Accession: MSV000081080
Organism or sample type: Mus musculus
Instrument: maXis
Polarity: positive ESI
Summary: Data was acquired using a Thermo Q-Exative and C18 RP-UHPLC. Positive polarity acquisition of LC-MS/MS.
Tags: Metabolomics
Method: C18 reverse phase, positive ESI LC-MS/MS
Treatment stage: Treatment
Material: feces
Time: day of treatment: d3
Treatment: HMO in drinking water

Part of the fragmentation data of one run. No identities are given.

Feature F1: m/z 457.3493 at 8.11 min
> 40 % at m/z 457.350.
10–40 % at m/z 165.096,200.206.
≤ 10 % at m/z 109.098,111.046,134.919,148.920,164.925,166.081,172.172,173.092,194.104,218.217,226.975,232.089,242.912,270.802,275.164,284.267,288.310,290.139,321.194,341.239,342.242,367.269,395.290,397.146,413.301.

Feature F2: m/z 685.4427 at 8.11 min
> 40 % at m/z 685.440.
10–40 % at m/z 656.922.
≤ 10 % at m/z 79.062,87.042,103.040,125.952,163.097,172.091,175.133,177.050,216.938,241.032,278.908,300.879,315.004,325.279,339.130,345.242,362.186,371.238,373.240,373.982,377.249,420.232,486.824,585.773,656.435,683.417.

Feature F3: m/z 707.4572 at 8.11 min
> 40 % at m/z 707.454.
10–40 % at m/z 207.123,678.457.
≤ 10 % at m/z 115.073,135.004,151.153,157.098,157.121,182.050,213.105,215.121,233.176,246.079,279.900,280.063,292.072,347.171,354.198,389.266,392.253,413.184,500.334,519.085,548.836,574.754,579.329,586.413,679.460.

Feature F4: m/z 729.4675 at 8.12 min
> 40 % at m/z 729.465.
10–40 % at m/z 84.078,108.087,117.091,258.149.
≤ 10 % at m/z 86.096,103.038,115.071,129.101,135.066,157.140,183.111,231.084,233.171,240.039,244.097,301.069,322.874,326.216,344.163,402.178,419.198,447.286,461.286,583.908,622.900,653.427,691.128.

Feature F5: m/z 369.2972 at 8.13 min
> 40 % at m/z 369.301.
10–40 % at m/z 90.979,106.088,116.077,229.007,272.109,324.334,325.335,327.229,328.230.
≤ 10 % at m/z 99.115,105.066,130.090,169.103,173.021,176.218,187.953,215.083,218.878,232.107,245.126,263.098,274.900,299.257,303.125,331.214,340.244,359.255.

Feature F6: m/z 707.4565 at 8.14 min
> 40 % at m/z 707.449.
10–40 % at m/z 678.473.
≤ 10 % at m/z 80.945,90.920,101.110,110.093,124.089,184.070,185.010,208.131,301.141,302.187,304.903,310.924,338.892,343.224,376.886,388.274,407.267,430.276,434.923,437.185,518.098,575.383,579.387,600.739,680.253,705.147.

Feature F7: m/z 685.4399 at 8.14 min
> 40 % at m/z 685.440.
≤ 10 % at m/z 97.069,108.087,117.088,159.138,164.930,186.134,197.115,238.078,247.019,267.166,296.156,327.232,351.244,361.178,369.187,382.304,406.298,419.228,437.190,575.407,603.432,627.154,630.100,656.432,677.373,679.154,683.432.

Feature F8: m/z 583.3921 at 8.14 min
> 40 % at m/z 583.392.
10–40 % at m/z 301.135,309.215.
≤ 10 % at m/z 65.994,117.091,167.131,183.060,196.065,218.934,233.153,234.898,266.926,279.152,291.895,295.141,302.147,309.173,311.120,311.292,330.894,345.235,375.197,387.237,426.889,462.255,470.256,580.354,581.628.

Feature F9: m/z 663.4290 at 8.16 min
> 40 % at m/z 663.428.
≤ 10 % at m/z 82.944,132.908,157.122,175.133,200.933,259.223,291.237,313.199,333.200,336.150,359.252,359.889,373.230,376.193,381.174,384.211,389.247,412.868,413.188,415.223,478.539,493.258,624.469,627.406,634.427,634.927,637.418.

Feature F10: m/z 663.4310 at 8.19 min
> 40 % at m/z 663.425.
≤ 10 % at m/z 103.034,167.085,175.138,192.088,207.060,213.105,215.054,278.187,317.159,321.237,332.834,350.902,375.255,400.247,447.282,474.807,540.661,546.040,565.210,626.946,634.910,635.424,655.344,660.086,660.176,660.438,660.775.

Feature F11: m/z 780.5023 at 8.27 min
> 40 % at m/z 780.500.
10–40 % at m/z 90.975,99.078,108.084,117.091,136.066,164.938,172.073,180.084,230.149,233.086,233.168,249.136,269.871,285.072,291.210,303.212,378.173,402.856,404.869,467.794,495.779,503.310,505.337,569.107,579.067,744.987,778.980.

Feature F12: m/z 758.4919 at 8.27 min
> 40 % at m/z 758.490.
10–40 % at m/z 129.100,231.076,472.272,729.478.
≤ 10 % at m/z 86.096,86.107,89.068,97.101,190.129,235.176,247.074,252.154,269.163,299.106,334.156,341.127,361.229,367.205,376.177,377.216,426.175,455.234,490.340,517.145,545.326,720.161,745.090.

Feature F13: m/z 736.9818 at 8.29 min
> 40 % at m/z 736.977.
10–40 % at m/z 86.096,129.100,215.139,242.189,254.151,258.144,270.180,272.160,316.167,344.163,344.239,345.168.
≤ 10 % at m/z 84.078,86.117,108.087,117.093,120.081,155.125,185.164,231.078,240.141,244.166,259.224,298.217,437.206,569.384,707.470.

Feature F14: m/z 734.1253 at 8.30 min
> 40 % at m/z 47.937,87.100,117.092,129.104,147.120,157.106,157.134,185.126,186.919,213.065,218.154,231.080,233.180,240.135,254.151,258.145,272.160,341.294,344.166,346.163,355.271,371.229,385.247,413.227,443.221,455.325,593.328,626.427.

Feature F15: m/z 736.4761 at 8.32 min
> 40 % at m/z 736.475.
10–40 % at m/z 86.097,129.103,314.152,344.159.
≤ 10 % at m/z 84.085,121.087,157.098,157.134,199.182,201.122,218.148,230.740,242.185,258.139,298.213,316.169,325.227,355.273,359.259,367.243,463.294,505.338,549.409,627.426,642.452,654.410,667.471.

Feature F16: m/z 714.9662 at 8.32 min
> 40 % at m/z 714.962.
≤ 10 % at m/z 108.085,117.091,162.056,171.144,233.182,239.879,251.154,257.718,264.150,270.976,273.097,278.916,295.159,307.164,324.147,324.280,361.195,398.261,423.180,434.505,485.777,545.502,605.192,686.462,686.990,711.428,712.080.

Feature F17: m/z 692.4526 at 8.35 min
> 40 % at m/z 692.453.
10–40 % at m/z 103.041.
≤ 10 % at m/z 79.067,99.084,117.091,135.002,158.966,186.126,200.928,215.162,300.885,327.236,353.051,357.127,375.202,417.228,491.278,500.825,542.929,560.782,643.759,653.571,661.437,663.438,663.947,683.895,684.712,690.399.

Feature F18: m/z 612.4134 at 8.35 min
> 40 % at m/z 612.413.
10–40 % at m/z 149.098,149.136,233.173,301.139,337.108,556.713.
≤ 10 % at m/z 109.105,110.106,146.103,178.169,201.170,222.138,273.162,295.180,313.020,331.220,332.262,343.217,374.733,447.298,448.748,467.266,470.171,515.294,542.309,575.686,582.397.

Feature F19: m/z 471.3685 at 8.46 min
> 40 % at m/z 471.368.
10–40 % at m/z 90.976,160.122,171.010,191.110,200.929,202.136,206.090,209.120,209.158,228.921,291.100,298.116,301.151,313.202,315.189,320.848,323.266,326.154,333.292,344.234,345.245,355.069,393.170,403.298,428.266,455.186,469.006.

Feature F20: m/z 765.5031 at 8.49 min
> 40 % at m/z 765.501.
10–40 % at m/z 108.083.
≤ 10 % at m/z 87.041,103.043,129.107,132.087,137.101,198.865,206.127,230.150,248.106,318.775,331.212,347.170,385.201,403.262,465.144,505.332,517.315,518.030,630.345,650.199,667.435,679.476,720.395,737.015,737.997,763.531.

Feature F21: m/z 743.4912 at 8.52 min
> 40 % at m/z 743.487.
≤ 10 % at m/z 81.070,90.975,99.086,108.086,156.103,158.959,174.041,175.134,183.958,195.148,218.147,314.194,371.233,396.713,398.243,401.266,406.318,415.277,419.216,605.008,635.429,642.036,648.657,664.058,676.368,713.543,737.083.

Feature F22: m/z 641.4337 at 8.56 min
> 40 % at m/z 641.433.
≤ 10 % at m/z 99.080,178.070,221.010,283.092,285.176,301.208,334.250,338.103,343.236,351.249,365.139,372.239,386.843,391.286,469.309,505.337,520.251,555.189,563.355,575.809,579.186,580.742,586.852,604.865,620.715,638.692,639.618.

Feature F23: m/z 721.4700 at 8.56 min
> 40 % at m/z 721.471.
≤ 10 % at m/z 115.082,117.089,144.070,158.097,252.878,301.138,304.133,337.716,365.139,368.276,375.691,387.247,432.263,438.203,458.272,460.880,503.707,507.968,535.349,591.828,596.868,664.763,678.472,693.479,714.124,719.411,719.507.

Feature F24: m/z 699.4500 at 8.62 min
> 40 % at m/z 699.451.
10–40 % at m/z 242.845,332.182,465.286,536.793,566.231,670.449.
≤ 10 % at m/z 97.112,137.104,148.982,152.053,157.122,261.126,263.069,284.807,313.197,395.160,455.136,459.089,554.841,560.672,564.123,571.826,580.257,603.414,639.752,697.055,697.751.

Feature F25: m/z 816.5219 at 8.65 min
> 40 % at m/z 816.524.
10–40 % at m/z 99.077,117.095,138.107,144.076,163.111,211.120,233.177,322.193,382.846,419.248,555.329,787.536.
≤ 10 % at m/z 175.126,234.172,297.142,336.840,349.252,350.858,381.307,388.860,446.703,461.303,475.804,506.450,533.313,776.839,798.491.

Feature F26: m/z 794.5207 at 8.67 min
> 40 % at m/z 794.522.
10–40 % at m/z 163.098,197.022,207.126,252.879,305.199,331.206,332.353,437.217,593.702,679.467,765.506,791.835.
≤ 10 % at m/z 133.090,184.887,233.111,287.920,342.159,420.923,462.872,621.871,691.126,713.075,723.501,744.468,748.177,766.378,766.537.

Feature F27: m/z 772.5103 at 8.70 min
> 40 % at m/z 772.508.
≤ 10 % at m/z 108.084,118.970,158.969,233.173,247.095,267.116,285.134,287.040,300.895,313.201,324.894,327.231,362.191,371.248,419.231,419.343,424.152,433.273,460.968,469.311,535.323,543.343,570.329,595.104,603.934,623.400,768.499.

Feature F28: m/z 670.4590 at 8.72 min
> 40 % at m/z 670.458.
≤ 10 % at m/z 87.048,117.093,162.908,255.147,300.964,308.191,313.195,327.227,389.251,403.258,405.200,418.233,431.249,443.346,462.207,505.337,516.356,533.367,562.391,563.380,588.711,610.066,615.391,625.756,654.422,668.407,668.575.

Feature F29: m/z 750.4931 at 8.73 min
> 40 % at m/z 750.490.
10–40 % at m/z 748.134.
≤ 10 % at m/z 89.050,97.066,103.039,157.107,166.842,167.119,179.111,218.074,226.084,255.147,277.224,285.228,316.201,343.228,349.175,357.188,361.080,402.818,437.212,451.216,481.225,678.501,682.448,693.450,736.021,747.817.

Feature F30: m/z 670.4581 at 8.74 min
> 40 % at m/z 670.456.
≤ 10 % at m/z 89.055,97.060,117.092,175.134,186.118,247.105,255.157,273.169,289.220,321.189,331.220,371.144,382.210,396.290,404.748,406.327,507.352,512.258,563.378,564.363,575.025,590.781,663.434,667.198,667.399,668.414,668.693.

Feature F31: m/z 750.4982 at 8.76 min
> 40 % at m/z 750.494.
10–40 % at m/z 103.038,703.468,721.498.
≤ 10 % at m/z 118.092,200.104,205.109,216.170,228.113,244.098,278.971,338.002,359.288,361.220,361.318,373.738,388.873,403.082,411.164,428.158,444.778,512.330,531.376,693.119,741.874,747.504,747.806,748.547.

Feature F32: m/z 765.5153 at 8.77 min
> 40 % at m/z 765.520.
≤ 10 % at m/z 115.076,117.090,119.107,158.964,175.129,177.117,191.129,215.142,216.960,226.949,293.210,345.222,353.183,358.120,375.230,421.226,422.798,461.177,522.641,529.457,561.383,650.385,674.556,719.786,744.138,744.800,759.532.

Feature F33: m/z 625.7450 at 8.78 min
> 40 % at m/z 622.033,623.035,625.741.
10–40 % at m/z 115.074,158.125,221.145,249.903,255.081,274.941,279.143,299.049,311.683,313.204,326.720,329.952,386.864,440.262,455.984,478.988,479.973,520.326,527.803,540.005,541.017,549.342,587.418,623.428,624.037.

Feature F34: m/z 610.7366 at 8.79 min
> 40 % at m/z 107.968,121.104,155.090,177.116,191.082,196.918,278.908,317.207,411.249,412.233,418.232,439.765,447.308,469.791,526.328,609.041,610.741.
10–40 % at m/z 184.887,220.957,301.211,332.220,338.873,340.004,363.164,382.723,389.218,440.274,535.315.

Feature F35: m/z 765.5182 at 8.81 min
> 40 % at m/z 765.519.
10–40 % at m/z 147.059,186.121,242.850,658.149,752.474,763.522.
≤ 10 % at m/z 103.077,133.092,137.108,137.131,167.080,175.007,266.097,273.141,286.852,334.063,347.790,362.743,405.263,448.820,528.163,569.427,609.094,698.636,701.239,728.484,763.261.

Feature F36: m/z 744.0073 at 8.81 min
> 40 % at m/z 744.007.
10–40 % at m/z 742.465.
≤ 10 % at m/z 115.078,132.069,147.100,157.104,161.124,172.108,177.123,186.121,203.903,226.117,227.168,335.041,347.086,357.240,361.214,395.897,471.337,540.030,541.139,549.337,552.342,651.440,659.767,674.297,680.765,740.983.

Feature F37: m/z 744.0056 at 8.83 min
> 40 % at m/z 744.005.
≤ 10 % at m/z 173.082,175.138,186.123,268.003,269.010,299.151,301.207,317.187,318.216,335.011,338.174,357.698,389.257,401.278,418.857,462.175,481.707,497.347,570.246,604.670,678.126,687.679,709.466,716.534,718.131,742.140,742.469.

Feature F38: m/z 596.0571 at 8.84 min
> 40 % at m/z 596.054.
10–40 % at m/z 89.057,128.993,173.097,179.117,194.110,223.119,312.330,324.828,324.936,329.167,331.339,340.363,356.383,360.211,367.716,381.218,389.228,389.256,418.236,418.751,439.276,447.291,491.309,503.318,505.337,563.364,593.692.

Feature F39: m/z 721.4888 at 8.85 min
> 40 % at m/z 721.493.
≤ 10 % at m/z 99.082,103.043,115.080,133.046,133.085,164.926,204.090,259.169,262.866,345.705,361.074,361.853,382.830,389.255,434.862,464.309,505.337,521.762,541.854,624.331,635.397,659.096,664.460,666.645,717.779,718.798,719.143.

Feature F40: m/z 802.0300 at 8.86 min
> 40 % at m/z 802.028.
≤ 10 % at m/z 116.078,117.110,120.072,157.106,158.971,184.025,259.124,271.226,280.199,284.820,291.205,309.223,313.203,317.011,333.194,360.323,371.231,389.254,405.166,419.235,490.472,518.909,687.892,734.788,750.379,764.676,794.112.

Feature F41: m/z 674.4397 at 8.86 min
> 40 % at m/z 671.466,674.435.
10–40 % at m/z 89.055,102.062,117.090,124.080,133.085,175.106,255.070,271.152,301.211,361.218,365.185,368.703,405.170,449.273,458.804,524.307,533.254,535.828,567.325,614.736,618.380,621.419,625.733,641.404,670.955,672.736.

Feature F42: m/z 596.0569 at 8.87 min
> 40 % at m/z 97.103,100.085,135.002,146.878,164.946,172.191,184.889,187.049,211.038,220.936,226.957,238.201,246.988,271.097,301.138,305.157,321.248,335.061,343.229,353.705,363.163,418.759,439.701,442.837,505.815,592.742,593.337,594.357.

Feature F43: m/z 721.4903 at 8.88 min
> 40 % at m/z 721.488.
≤ 10 % at m/z 139.077,150.014,157.099,158.966,184.880,193.087,250.950,259.124,273.169,297.061,313.204,353.660,373.237,382.305,406.736,422.249,433.772,441.783,448.250,504.278,577.532,607.398,665.450,674.754,717.773,718.796,719.519.

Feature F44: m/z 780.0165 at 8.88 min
> 40 % at m/z 780.013.
≤ 10 % at m/z 87.050,107.073,108.087,115.077,126.063,165.076,177.117,185.091,186.126,197.105,235.173,255.165,332.682,342.770,375.216,388.130,419.260,437.208,447.290,447.779,462.294,484.731,491.270,513.800,649.440,696.722,750.505.

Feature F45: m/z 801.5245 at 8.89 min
> 40 % at m/z 801.523.
10–40 % at m/z 103.041,741.838,799.480.
≤ 10 % at m/z 115.075,117.086,166.125,173.121,184.073,186.123,189.118,229.121,256.905,257.955,265.921,302.807,325.168,329.041,344.763,372.434,428.164,445.149,505.318,652.407,657.494,752.829,767.510,797.999.

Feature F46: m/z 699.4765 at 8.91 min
> 40 % at m/z 699.477.
≤ 10 % at m/z 60.041,101.076,157.123,166.125,184.887,186.908,233.174,242.853,256.048,301.140,313.185,320.955,331.207,352.225,389.243,395.239,400.089,429.291,440.776,447.295,504.313,524.343,574.340,595.042,611.222,683.413,684.751.

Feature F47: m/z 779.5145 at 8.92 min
> 40 % at m/z 779.512.
10–40 % at m/z 750.517.
≤ 10 % at m/z 81.034,97.067,100.089,177.114,197.121,214.998,232.098,256.071,285.814,299.175,357.209,463.290,464.287,476.810,505.330,525.145,651.548,671.416,678.398,685.766,690.746,722.820,724.460,728.507,769.586,776.651.

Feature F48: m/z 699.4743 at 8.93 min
> 40 % at m/z 699.475.
≤ 10 % at m/z 133.090,175.135,184.888,202.098,240.920,294.121,338.197,371.165,377.183,382.942,388.212,389.240,389.270,393.190,419.760,432.749,447.287,447.325,455.284,505.336,514.318,595.682,612.377,621.407,622.420,679.453,691.922.

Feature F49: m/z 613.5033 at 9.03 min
> 40 % at m/z 329.238.
10–40 % at m/z 330.243,343.231,466.868.
≤ 10 % at m/z 117.087,149.129,152.202,186.891,215.129,284.999,315.180,316.182,331.232,379.185,389.242,447.270,447.785,454.931,458.299,476.296,476.782,506.317,511.331,512.283,517.309,525.229,537.266,554.361.

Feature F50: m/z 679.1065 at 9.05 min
> 40 % at m/z 679.102.
10–40 % at m/z 117.093,191.106,233.171,305.247,321.242,351.244,352.253,360.715,404.722,474.290,545.374,553.277,563.328,677.427.
≤ 10 % at m/z 87.061,115.074,164.105,346.192,369.229,437.277,468.293,491.302,520.779,549.798,577.873,641.361,677.576.

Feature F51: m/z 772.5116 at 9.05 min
> 40 % at m/z 772.513.
10–40 % at m/z 79.063,89.057,157.122,166.123,322.228,382.215,466.302,599.958.
≤ 10 % at m/z 129.091,133.083,188.114,300.890,329.261,332.170,338.106,353.203,373.229,417.238,442.331,462.271,462.775,505.325,520.784,576.350,698.445,754.137,770.438.
